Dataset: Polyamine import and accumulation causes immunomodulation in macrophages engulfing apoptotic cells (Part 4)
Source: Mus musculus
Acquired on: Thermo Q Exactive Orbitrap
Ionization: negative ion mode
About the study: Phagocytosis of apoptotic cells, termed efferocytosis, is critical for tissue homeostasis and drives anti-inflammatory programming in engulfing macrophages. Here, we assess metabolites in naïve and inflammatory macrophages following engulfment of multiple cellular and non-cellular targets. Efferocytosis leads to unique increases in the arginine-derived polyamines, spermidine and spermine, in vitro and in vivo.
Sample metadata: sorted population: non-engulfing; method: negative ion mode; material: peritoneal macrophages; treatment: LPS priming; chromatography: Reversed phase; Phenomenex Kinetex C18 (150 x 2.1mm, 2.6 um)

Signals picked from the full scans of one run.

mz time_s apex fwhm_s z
194.936 35 8.8e5 3 -
622.961 35 4.3e5 5 -
164.019 35 2.8e5 5 -
389.060 36 1.8e6 5 1
191.019 36 1.6e6 5 -
524.984 36 1.3e6 5 -
526.824 36 8.9e5 3 -
330.870 36 7.6e5 4 -
168.835 36 4.6e5 5 -
172.829 36 3.6e5 5 1
268.870 36 1.3e6 5 -
444.980 36 1.2e6 6 -
428.847 36 9.5e5 3 -
390.900 36 8.5e5 2 -
624.800 36 7.0e5 2 -
542.956 36 6.0e5 4 -
270.867 36 4.8e5 5 -
446.975 36 4.7e5 6 -
158.924 36 4.0e5 2 -
366.846 36 3.7e5 4 -
174.946 36 2.7e5 4 -
136.050 36 2.7e5 5 -
194.945 37 3.4e7 3 1
176.935 37 1.6e7 3 -
78.957 37 1.5e7 2 -
292.923 37 5.6e6 2 -
122.968 37 4.5e6 2 -
103.013 37 1.9e6 2 -
412.882 37 8.5e5 2 -
117.018 37 3.7e5 5 -
96.968 37 1.7e8 2 1
132.945 37 5.4e7 2 1
134.893 37 3.8e6 6 -
314.905 37 1.5e6 2 -
206.869 37 1.3e6 5 -
136.890 37 1.1e6 6 -
129.018 37 9.6e5 3 -
135.028 37 6.3e5 2 -
146.045 37 4.7e5 4 -
135.893 37 3.8e5 6 -
85.028 37 3.7e5 3 -
197.972 37 2.8e5 2 -
78.957 37 1.8e7 3 -
154.927 37 1.6e7 2 -
92.926 37 1.4e7 2 -
94.923 37 9.3e6 1 -
156.924 37 5.4e6 2 -
216.928 37 4.2e6 2 -
70.945 37 1.6e6 2 -
274.887 37 1.5e6 1 -
146.865 37 1.4e6 2 -
144.868 37 1.3e6 2 -
72.942 37 1.2e6 2 -
136.916 37 1.1e6 2 -
336.887 37 9.7e5 1 -
142.972 37 9.6e5 2 -
140.974 37 9.0e5 2 -
87.971 37 8.3e5 2 -
198.917 37 7.5e5 2 -
351.012 37 7.4e5 1 -
195.975 37 6.1e5 2 -
200.931 37 5.4e5 1 -
89.968 37 5.1e5 2 -
252.905 37 4.6e5 1 -
193.978 37 4.6e5 2 -
368.984 37 4.5e5 1 -
148.862 37 4.3e5 3 -
138.913 37 4.2e5 1 -
123.948 37 2.9e5 2 -
144.969 37 2.7e5 2 -
228.851 37 2.7e5 1 -
264.828 37 2.5e5 1 -
125.945 37 2.5e5 1 -
212.886 38 5.5e6 1 -
214.883 38 3.4e6 1 -
272.842 38 1.7e6 1 -
250.860 38 6.2e5 2 -
162.841 38 5.3e5 2 -
248.863 38 5.2e5 1 -
164.839 38 4.7e5 2 -
128.891 38 2.9e5 1 -
330.801 38 1.2e6 1 -
328.804 38 8.7e5 1 -
388.760 38 7.4e5 1 -
332.798 38 6.0e5 1 -
390.756 38 4.7e5 1 -
92.926 38 1.0e8 2 -
94.923 38 7.1e7 2 -
268.801 38 2.5e7 1 -
270.798 38 1.6e7 1 -
266.804 38 1.5e7 1 -
152.882 38 1.4e7 2 -
150.885 38 1.4e7 2 -
210.842 38 1.1e7 1 -
208.844 38 8.7e6 1 -
326.759 38 7.2e6 1 -
328.756 38 5.7e6 1 -
212.839 38 5.6e6 1 -
272.795 38 4.9e6 1 -
154.879 38 4.6e6 2 -
